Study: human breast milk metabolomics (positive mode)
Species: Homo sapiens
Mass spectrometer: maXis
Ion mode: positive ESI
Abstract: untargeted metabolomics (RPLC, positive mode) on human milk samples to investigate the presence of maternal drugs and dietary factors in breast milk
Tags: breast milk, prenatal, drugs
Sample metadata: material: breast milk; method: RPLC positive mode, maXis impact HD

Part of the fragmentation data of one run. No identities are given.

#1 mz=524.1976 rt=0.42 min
<peaks>
119.0495 = 8;
123.0442 = 17;
136.0761 = 73;
137.0784 = 6;
147.0434 = 15;
165.0551 = 100;
166.0578 = 13;
182.0814 = 73;
183.0851 = 7;
184.0738 = 10
</peaks>

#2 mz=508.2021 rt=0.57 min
<peaks>
103.0542 = 4;
120.0811 = 100;
121.0830 = 13;
131.0510 = 4;
149.0606 = 9;
166.0866 = 92;
167.0906 = 10
</peaks>

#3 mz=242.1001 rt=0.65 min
<peaks>
110.0392 = 10;
112.0354 = 10;
125.0243 = 9;
126.9968 = 11;
128.0497 = 12;
128.0654 = 11;
128.9894 = 12;
129.0707 = 11;
141.0647 = 9;
152.9639 = 10;
154.0624 = 11;
157.0623 = 18;
157.0823 = 16;
158.0754 = 10;
162.9698 = 10;
167.0774 = 11;
169.0815 = 10;
174.9902 = 9;
181.0905 = 9;
196.1148 = 20;
197.1666 = 9;
202.9811 = 9;
205.9856 = 9;
209.1157 = 9;
224.0894 = 10;
230.0816 = 14;
240.1025 = 100;
242.1024 = 14
</peaks>

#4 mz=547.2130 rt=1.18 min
<peaks>
98.9780 = 8;
136.9329 = 6;
143.0762 = 5;
146.0608 = 20;
147.0697 = 5;
159.0919 = 8;
188.0706 = 100;
189.0744 = 15;
205.0963 = 11;
206.0968 = 6;
207.0539 = 5;
257.9403 = 6;
261.0239 = 6;
277.0010 = 11;
310.0113 = 7;
325.9504 = 5;
334.9478 = 6;
355.0046 = 8;
355.9378 = 5;
365.0295 = 5;
372.9142 = 6;
383.4441 = 6;
388.8423 = 5;
391.4809 = 6;
417.0733 = 5;
433.0187 = 6;
444.4770 = 5;
456.9854 = 6
</peaks>

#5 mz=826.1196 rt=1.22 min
<peaks>
153.1434 = 8;
181.0797 = 10;
188.0714 = 44;
189.0701 = 9;
205.0981 = 13;
219.0091 = 8;
227.0818 = 12;
228.0824 = 10;
245.2383 = 7;
304.9433 = 7;
358.9746 = 8;
365.1107 = 20;
421.0531 = 9;
421.2326 = 8;
423.9910 = 9;
428.9910 = 9;
473.0337 = 8;
563.8911 = 8;
584.4001 = 8;
589.0562 = 8;
602.9937 = 8;
603.2036 = 8;
622.0272 = 100;
622.2254 = 9;
623.0312 = 20;
625.8106 = 7;
641.8598 = 9;
644.0098 = 9
</peaks>

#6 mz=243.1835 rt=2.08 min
<peaks>
74.8983 = 9;
84.0805 = 18;
85.0254 = 11;
90.9049 = 9;
92.0189 = 7;
95.0852 = 13;
102.0909 = 100;
103.1101 = 7;
114.0941 = 9;
121.1014 = 8;
123.1154 = 24;
123.1399 = 7;
124.1220 = 7;
128.1053 = 13;
129.0774 = 9;
138.9666 = 9;
144.1029 = 10;
148.9877 = 9;
149.0192 = 7;
151.0035 = 7;
158.1104 = 10;
158.9714 = 7;
171.0291 = 10;
177.0446 = 7;
184.1731 = 7;
193.9283 = 9;
203.8429 = 7;
219.0563 = 10
</peaks>

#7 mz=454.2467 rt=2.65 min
<peaks>
97.0416 = 16;
129.1015 = 74;
131.1090 = 16;
136.0758 = 100;
136.9331 = 15;
144.0683 = 22;
165.1082 = 15;
167.1155 = 15;
172.1410 = 25;
173.1274 = 28;
175.0666 = 21;
184.0722 = 32;
185.1297 = 18;
189.0888 = 25;
192.0836 = 15;
192.1019 = 18;
200.1383 = 39;
217.0815 = 29;
230.1521 = 40;
265.1673 = 16;
301.1875 = 19;
308.2048 = 16;
315.1684 = 23;
317.1833 = 24;
322.6717 = 15;
337.1382 = 16;
380.7207 = 17;
411.2369 = 19
</peaks>

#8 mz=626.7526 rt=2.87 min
<peaks>
102.0540 = 21;
129.1016 = 47;
130.0849 = 20;
136.0759 = 27;
147.1126 = 19;
157.0629 = 22;
189.0877 = 18;
217.0831 = 21;
222.0889 = 23;
231.0956 = 22;
238.0847 = 23;
240.0986 = 24;
250.0835 = 37;
259.0938 = 18;
268.0930 = 53;
284.1580 = 26;
286.1029 = 100;
287.1116 = 30;
310.1763 = 53;
413.2068 = 20;
415.1456 = 21;
431.2101 = 18;
439.2188 = 17;
484.1656 = 17;
540.2664 = 51;
577.7634 = 19;
623.0300 = 23;
624.0329 = 59
</peaks>

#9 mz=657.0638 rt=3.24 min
<peaks>
101.0695 = 60;
102.0551 = 82;
116.0725 = 100;
129.1013 = 56;
156.0749 = 45;
159.0748 = 38;
171.0734 = 40;
172.0993 = 38;
185.0947 = 71;
186.1001 = 48;
195.1149 = 40;
201.0909 = 43;
203.1058 = 58;
240.1414 = 46;
258.1410 = 44;
276.1563 = 60;
277.9682 = 40;
292.1651 = 66;
305.0838 = 72;
326.1446 = 40;
368.1508 = 40;
375.0703 = 54;
389.3604 = 54;
397.7202 = 41;
465.4727 = 46;
469.2200 = 49;
511.0625 = 38;
563.2640 = 41
</peaks>

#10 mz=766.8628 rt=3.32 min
<peaks>
102.0557 = 16;
110.0678 = 16;
171.0800 = 19;
175.1208 = 37;
183.1497 = 100;
184.1562 = 19;
189.0849 = 21;
199.0695 = 40;
209.0899 = 17;
211.1461 = 37;
270.1958 = 17;
286.1051 = 26;
296.1285 = 16;
331.1744 = 19;
334.6854 = 21;
339.6867 = 26;
340.1897 = 19;
385.1590 = 17;
447.7204 = 16;
452.1777 = 17;
482.2308 = 19;
512.2943 = 61;
513.2954 = 24;
576.2527 = 17;
678.3662 = 17;
693.8089 = 25;
697.3795 = 15;
758.3007 = 15
</peaks>

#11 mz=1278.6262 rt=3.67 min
<peaks>
108.0403 = 11;
138.0565 = 19;
183.1464 = 13;
189.1260 = 13;
204.0856 = 21;
265.0668 = 20;
286.1779 = 23;
366.1369 = 18;
385.2436 = 16;
712.3696 = 12;
760.9744 = 13;
821.3945 = 11;
855.2581 = 11;
858.4074 = 33;
858.9250 = 16;
871.6422 = 11;
986.4587 = 12;
998.9724 = 12;
1030.6526 = 11;
1039.6255 = 13;
1086.3638 = 11;
1108.7212 = 11;
1162.2711 = 12;
1176.3757 = 13;
1192.6102 = 11;
1241.1688 = 11;
1274.0819 = 23;
1278.6310 = 100
</peaks>

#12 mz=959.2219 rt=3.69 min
<peaks>
183.1494 = 29;
184.1547 = 6;
189.1227 = 10;
211.1442 = 26;
212.1469 = 4;
286.1764 = 100;
287.1800 = 15;
385.2463 = 7;
858.3989 = 5;
858.9006 = 10
</peaks>

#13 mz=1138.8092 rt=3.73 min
<peaks>
120.0778 = 5;
138.0575 = 4;
183.1492 = 21;
189.1243 = 10;
211.1443 = 25;
233.1632 = 11;
262.1625 = 4;
286.1761 = 100;
287.1798 = 17;
288.1803 = 7;
385.2477 = 6;
1009.7435 = 5;
1042.7600 = 5;
1138.8201 = 5
</peaks>

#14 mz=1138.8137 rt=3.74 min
<peaks>
86.0993 = 6;
120.0795 = 5;
129.1007 = 5;
181.0291 = 4;
183.1500 = 14;
189.1259 = 11;
189.7791 = 4;
211.1477 = 20;
233.1625 = 12;
258.1514 = 5;
261.1581 = 6;
286.1764 = 100;
287.1833 = 10;
288.1772 = 5;
385.2361 = 11;
386.2319 = 5;
573.2720 = 4;
651.7895 = 5;
923.4576 = 5;
1009.9916 = 4;
1074.5277 = 5;
1120.2905 = 4
</peaks>

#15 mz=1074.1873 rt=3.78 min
<peaks>
183.1506 = 23;
211.1442 = 23;
212.1472 = 6;
286.1770 = 100;
287.1795 = 25;
385.2459 = 8
</peaks>

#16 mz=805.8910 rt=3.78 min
<peaks>
84.0567 = 5;
87.1038 = 5;
88.0419 = 4;
101.0735 = 7;
133.0609 = 11;
153.0673 = 5;
183.1501 = 28;
184.1515 = 8;
185.1307 = 4;
189.1249 = 8;
199.0703 = 7;
211.1436 = 43;
212.1496 = 4;
216.0987 = 7;
227.0697 = 7;
240.0942 = 6;
244.0933 = 16;
245.0982 = 4;
252.1336 = 5;
259.1393 = 4;
286.1767 = 100;
287.1803 = 15;
288.1831 = 5;
315.1277 = 5;
343.1562 = 4;
420.7314 = 4;
534.2010 = 4;
581.2622 = 4
</peaks>

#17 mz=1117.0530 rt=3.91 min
<peaks>
72.0799 = 11;
113.0709 = 9;
122.9592 = 10;
164.9235 = 9;
171.0785 = 9;
183.1505 = 23;
195.0971 = 21;
211.1456 = 27;
213.1566 = 9;
286.1757 = 100;
287.1792 = 52;
308.1628 = 9;
369.3188 = 11;
464.2812 = 10;
599.3679 = 10;
633.2723 = 9;
668.2895 = 10;
686.4122 = 10;
701.7770 = 10;
716.3171 = 14;
747.8273 = 11;
774.8909 = 9;
823.9544 = 9;
850.3818 = 12;
857.9036 = 11;
859.3833 = 10;
908.3423 = 9;
924.9302 = 12
</peaks>

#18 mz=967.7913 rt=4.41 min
<peaks>
96.0449 = 34;
101.0708 = 36;
116.0687 = 29;
136.0777 = 27;
197.1311 = 41;
214.1531 = 26;
226.1187 = 100;
230.1125 = 30;
243.1445 = 27;
287.1399 = 26;
298.1786 = 36;
325.1853 = 31;
328.1685 = 32;
339.2007 = 100;
341.1402 = 49;
363.2205 = 26;
396.2282 = 29;
426.2304 = 28;
441.2604 = 34;
454.2697 = 26;
507.2210 = 46;
567.2810 = 29;
656.3822 = 32;
763.4099 = 35;
907.9887 = 28;
949.5701 = 32;
960.4661 = 32;
964.5465 = 32
</peaks>

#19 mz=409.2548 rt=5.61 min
<peaks>
131.0019 = 7;
139.0744 = 6;
145.1020 = 13;
154.0920 = 5;
188.0931 = 5;
189.0430 = 11;
201.0823 = 6;
229.1524 = 6;
235.9485 = 8;
250.9741 = 5;
265.2351 = 5;
273.1110 = 5;
278.1901 = 6;
279.0959 = 5;
285.1122 = 5;
295.0759 = 6;
304.0068 = 6;
307.1272 = 7;
319.2171 = 5;
328.9865 = 5;
331.1497 = 5;
350.1786 = 5;
366.1585 = 6;
369.0703 = 6;
369.1849 = 6;
373.1877 = 6;
407.2411 = 12;
409.2537 = 100
</peaks>

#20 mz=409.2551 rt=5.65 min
<peaks>
95.0853 = 6;
97.0730 = 8;
126.1025 = 7;
133.0646 = 6;
148.9320 = 6;
149.1310 = 6;
160.9904 = 6;
176.9813 = 7;
179.0846 = 7;
226.0398 = 6;
227.1080 = 6;
234.9818 = 8;
238.0848 = 7;
253.0760 = 10;
253.1456 = 6;
259.2065 = 8;
267.2106 = 6;
298.0852 = 9;
299.9896 = 10;
302.9682 = 6;
307.0020 = 6;
310.9924 = 10;
319.2281 = 7;
335.3849 = 9;
351.1896 = 6;
365.0870 = 6;
370.0872 = 6;
409.2569 = 100
</peaks>

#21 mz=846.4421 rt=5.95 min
<peaks>
63.9630 = 4;
84.0475 = 4;
119.0854 = 100;
120.0863 = 15;
127.0849 = 4;
133.0621 = 4;
133.9916 = 5;
135.0799 = 51;
136.0844 = 6;
147.0678 = 5;
159.0891 = 4;
173.0470 = 4;
213.1418 = 4;
217.0747 = 4;
218.1391 = 5;
269.1373 = 4;
281.1399 = 22;
282.1425 = 15;
300.1475 = 5;
344.6725 = 4;
415.2108 = 70;
416.2133 = 16;
433.2648 = 4;
437.1913 = 80;
444.8919 = 4;
507.2268 = 5;
793.0879 = 5
</peaks>

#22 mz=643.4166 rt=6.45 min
<peaks>
135.1200 = 5;
184.0800 = 4;
184.9765 = 6;
203.0972 = 4;
241.8351 = 4;
246.1199 = 5;
251.1663 = 5;
265.1257 = 4;
269.1114 = 5;
277.2129 = 4;
286.9950 = 9;
293.2034 = 9;
331.1873 = 4;
332.8376 = 5;
333.2018 = 100;
334.2067 = 18;
335.2110 = 11;
337.2340 = 8;
347.2169 = 4;
349.1684 = 4;
355.1822 = 9;
356.1931 = 4;
367.1770 = 4;
394.1799 = 5;
403.2694 = 4;
478.5448 = 5;
483.2439 = 4;
629.3664 = 5
</peaks>

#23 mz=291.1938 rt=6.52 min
<peaks>
91.0554 = 100;
103.9515 = 48;
105.0724 = 52;
107.0890 = 46;
109.0697 = 49;
110.0706 = 49;
117.0704 = 79;
128.9849 = 51;
145.0998 = 53;
148.0865 = 46;
149.1052 = 49;
151.1111 = 49;
154.9446 = 58;
159.1203 = 52;
161.0939 = 48;
163.1161 = 49;
163.1465 = 48;
164.1204 = 58;
165.1321 = 67;
172.9662 = 52;
173.1336 = 44;
174.0424 = 53;
187.9189 = 60;
193.1209 = 57;
221.1237 = 73;
228.9751 = 47;
273.2755 = 63;
274.1010 = 54
</peaks>

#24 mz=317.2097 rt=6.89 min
<peaks>
58.0446 = 11;
96.0922 = 12;
97.1121 = 13;
109.1015 = 14;
120.0880 = 12;
123.1267 = 13;
129.0955 = 11;
132.8421 = 12;
133.1005 = 11;
135.0877 = 10;
137.1354 = 12;
147.1182 = 11;
149.1357 = 11;
151.0132 = 14;
163.1540 = 20;
174.1392 = 12;
179.1403 = 12;
181.0912 = 11;
188.1095 = 12;
213.1276 = 10;
235.0669 = 12;
241.0783 = 16;
251.0875 = 11;
255.0878 = 17;
259.1806 = 11;
277.1434 = 11;
297.1522 = 11;
317.2077 = 100
</peaks>

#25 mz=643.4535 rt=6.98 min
<peaks>
138.0333 = 10;
157.0351 = 13;
190.0560 = 10;
211.0377 = 15;
219.0242 = 11;
251.0942 = 12;
277.1339 = 13;
289.1154 = 13;
317.2108 = 24;
318.2113 = 20;
319.2202 = 10;
321.1989 = 10;
326.9531 = 11;
333.7235 = 11;
339.1864 = 28;
341.2077 = 10;
347.1614 = 11;
347.2237 = 19;
349.1473 = 17;
349.1978 = 17;
349.2341 = 100;
350.2395 = 16;
351.2470 = 17;
352.2541 = 12;
367.1566 = 35;
453.1910 = 10;
469.1773 = 10;
529.1367 = 10
</peaks>

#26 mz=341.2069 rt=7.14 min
<peaks>
81.0586 = 6;
93.0696 = 8;
116.9700 = 10;
118.9730 = 9;
121.0380 = 6;
143.0034 = 7;
146.9975 = 7;
152.9962 = 6;
153.1091 = 7;
158.9925 = 8;
163.0729 = 6;
173.0097 = 9;
174.9933 = 16;
190.9959 = 6;
192.0974 = 8;
227.0990 = 6;
239.1331 = 9;
257.1440 = 16;
275.1534 = 41;
276.1588 = 12;
276.1979 = 6;
291.2041 = 6;
293.1311 = 6;
301.1414 = 6;
305.1727 = 7;
339.1046 = 7;
339.1870 = 9;
341.2054 = 100
</peaks>

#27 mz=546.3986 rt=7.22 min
<peaks>
89.0619 = 11;
104.1077 = 40;
121.0653 = 11;
146.9821 = 35;
165.0914 = 36;
172.1001 = 16;
233.1893 = 39;
234.1957 = 18;
234.2316 = 14;
247.2049 = 27;
248.2087 = 14;
268.1200 = 12;
270.2376 = 13;
273.2162 = 17;
291.2366 = 23;
292.2362 = 12;
311.0853 = 18;
319.2266 = 21;
341.2075 = 22;
341.3037 = 31;
342.3091 = 20;
347.2231 = 14;
443.2389 = 12;
461.2632 = 11;
487.2778 = 100;
488.2847 = 43;
543.2518 = 17;
544.2702 = 19
</peaks>

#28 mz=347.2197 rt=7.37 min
<peaks>
83.0102 = 17;
109.0677 = 13;
119.0908 = 13;
123.0099 = 11;
123.0817 = 13;
137.0983 = 11;
145.1021 = 12;
146.1120 = 16;
153.9761 = 14;
165.0359 = 14;
165.0870 = 12;
175.1113 = 12;
178.9778 = 11;
179.1431 = 26;
185.0983 = 11;
192.9938 = 13;
222.1002 = 11;
225.0666 = 11;
255.1833 = 14;
261.2202 = 11;
265.1836 = 13;
266.1653 = 12;
271.1142 = 10;
290.9216 = 11;
317.1573 = 11;
323.1396 = 11;
345.2083 = 12;
347.2191 = 100
</peaks>

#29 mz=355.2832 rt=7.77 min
<peaks>
88.9726 = 9;
95.0866 = 18;
101.0435 = 10;
109.0779 = 9;
111.0780 = 11;
119.0867 = 8;
121.0686 = 12;
121.1022 = 17;
123.0804 = 11;
125.0932 = 9;
135.1200 = 8;
147.1156 = 7;
155.1029 = 10;
156.9552 = 8;
161.1366 = 8;
170.1075 = 9;
179.1084 = 10;
183.0108 = 9;
183.1130 = 8;
193.1567 = 8;
207.1684 = 9;
219.0945 = 7;
230.1386 = 8;
245.2264 = 7;
263.2383 = 11;
291.0232 = 8;
295.1511 = 8;
355.2797 = 100
</peaks>

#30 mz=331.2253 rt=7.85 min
<peaks>
77.0399 = 9;
105.0388 = 10;
105.0693 = 12;
108.0880 = 7;
109.1051 = 8;
110.9735 = 8;
115.9598 = 9;
119.0866 = 9;
121.1235 = 8;
127.0060 = 7;
135.1203 = 8;
143.0836 = 9;
145.1053 = 8;
149.0098 = 9;
149.0606 = 8;
150.0623 = 7;
151.1136 = 11;
154.9801 = 8;
163.1467 = 8;
211.0407 = 8;
230.0896 = 7;
237.0586 = 12;
239.1136 = 7;
241.0467 = 9;
276.1917 = 8;
279.0965 = 8;
284.1201 = 8;
331.2233 = 100
</peaks>
